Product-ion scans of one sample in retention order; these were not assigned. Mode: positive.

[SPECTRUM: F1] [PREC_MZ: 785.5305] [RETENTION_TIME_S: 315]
133.089 (1%)
268.265 (100%)
269.269 (18%)
270.271 (2%)
371.328 (78%)
372.331 (20%)
437.207 (2%)
438.195 (1%)

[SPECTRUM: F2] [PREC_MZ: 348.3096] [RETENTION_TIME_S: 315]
95.083 (73%)
179.175 (73%)
183.177 (75%)
229.196 (100%)
252.060 (92%)
257.142 (53%)
265.243 (95%)
269.266 (50%)
272.974 (80%)
275.169 (88%)
276.165 (60%)
297.254 (85%)
307.129 (68%)
312.294 (60%)
330.301 (53%)
346.194 (27%)

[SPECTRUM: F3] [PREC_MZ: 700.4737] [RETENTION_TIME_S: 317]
109.096 (10%)
111.044 (8%)
133.088 (15%)
233.225 (11%)
268.264 (25%)
286.270 (100%)
287.287 (14%)
317.154 (8%)
318.290 (12%)
341.164 (9%)
353.137 (10%)
365.248 (10%)
367.254 (11%)
383.170 (10%)
393.303 (12%)
401.267 (10%)
697.425 (17%)
700.481 (11%)

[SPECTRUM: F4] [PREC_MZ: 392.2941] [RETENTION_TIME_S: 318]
99.080 (5%)
110.073 (17%)
133.097 (4%)
149.020 (5%)
156.077 (28%)
169.099 (4%)
179.084 (6%)
189.094 (5%)
223.201 (4%)
255.203 (4%)
317.183 (4%)
328.245 (4%)
333.222 (5%)
333.278 (4%)
337.247 (5%)
347.281 (5%)
375.250 (4%)
392.290 (100%)

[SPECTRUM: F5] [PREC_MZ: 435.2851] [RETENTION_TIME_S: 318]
109.103 (9%)
139.079 (9%)
193.121 (9%)
199.145 (7%)
201.111 (7%)
273.178 (6%)
283.153 (6%)
289.210 (9%)
292.228 (7%)
341.127 (8%)
373.296 (7%)
392.333 (7%)
399.277 (6%)
408.123 (6%)
416.315 (6%)
417.276 (25%)
433.245 (8%)
435.290 (100%)

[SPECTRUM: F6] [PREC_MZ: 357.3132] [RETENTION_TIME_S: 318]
115.091 (59%)
116.069 (81%)
121.105 (77%)
123.029 (63%)
173.081 (77%)
181.127 (100%)
183.142 (63%)
189.165 (64%)
195.117 (61%)
196.141 (64%)
201.153 (57%)
264.274 (60%)
282.286 (90%)
339.217 (69%)
339.316 (96%)
340.264 (61%)
340.296 (63%)
355.213 (57%)

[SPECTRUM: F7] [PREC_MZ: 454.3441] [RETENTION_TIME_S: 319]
97.067 (4%)
109.100 (4%)
174.123 (4%)
177.137 (5%)
231.106 (5%)
251.163 (4%)
269.178 (4%)
272.207 (7%)
274.231 (3%)
295.206 (4%)
317.212 (4%)
349.186 (4%)
401.306 (3%)
408.335 (13%)
409.344 (3%)
411.189 (4%)
435.355 (3%)
454.340 (100%)

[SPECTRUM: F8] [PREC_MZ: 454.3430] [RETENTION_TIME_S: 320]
112.088 (8%)
123.081 (10%)
188.165 (10%)
191.143 (10%)
197.067 (6%)
202.148 (8%)
222.142 (7%)
312.264 (6%)
317.175 (7%)
341.286 (8%)
360.257 (6%)
435.339 (7%)
438.288 (7%)
439.310 (8%)
451.306 (9%)
452.285 (10%)
452.334 (7%)
454.345 (100%)

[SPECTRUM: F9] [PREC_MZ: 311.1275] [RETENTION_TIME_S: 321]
117.074 (31%)
143.105 (30%)
153.094 (32%)
177.117 (21%)
195.177 (19%)
209.113 (23%)
211.152 (22%)
233.239 (22%)
251.231 (30%)
265.195 (22%)
268.264 (84%)
291.198 (20%)
292.198 (29%)
292.243 (28%)
293.210 (51%)
295.220 (20%)
309.200 (23%)
311.126 (100%)

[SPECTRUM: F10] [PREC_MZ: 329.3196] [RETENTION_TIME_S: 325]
109.103 (9%)
111.082 (15%)
120.062 (6%)
182.072 (9%)
195.099 (7%)
211.136 (6%)
247.210 (8%)
268.267 (100%)
269.269 (21%)
270.269 (4%)
288.155 (6%)
292.201 (6%)
295.234 (12%)
309.295 (4%)
311.248 (6%)
313.237 (9%)
327.247 (6%)
329.317 (47%)

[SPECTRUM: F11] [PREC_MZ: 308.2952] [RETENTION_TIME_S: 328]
125.097 (11%)
159.106 (11%)
163.074 (11%)
191.181 (10%)
196.090 (10%)
222.087 (11%)
250.144 (8%)
278.287 (27%)
283.033 (8%)
288.277 (8%)
290.294 (14%)
306.279 (8%)
308.291 (100%)

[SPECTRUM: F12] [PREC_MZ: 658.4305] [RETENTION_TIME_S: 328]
231.112 (9%)
278.282 (14%)
283.281 (11%)
291.296 (13%)
308.294 (68%)
309.300 (12%)
326.313 (9%)
327.301 (9%)
337.097 (22%)
338.109 (9%)
343.089 (10%)
344.315 (100%)
345.323 (19%)
362.195 (9%)
385.159 (12%)
385.226 (11%)
517.314 (9%)
639.370 (9%)

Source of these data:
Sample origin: Homo sapiens
MS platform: maXis
Preparation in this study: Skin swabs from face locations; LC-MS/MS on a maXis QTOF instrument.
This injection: material: facial skin swab; treatment: Colgate facial cleanser; time: day 14, 0 hours after use
Study: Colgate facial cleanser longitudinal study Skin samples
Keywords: Facial cleanser, skin, temporal
MassIVE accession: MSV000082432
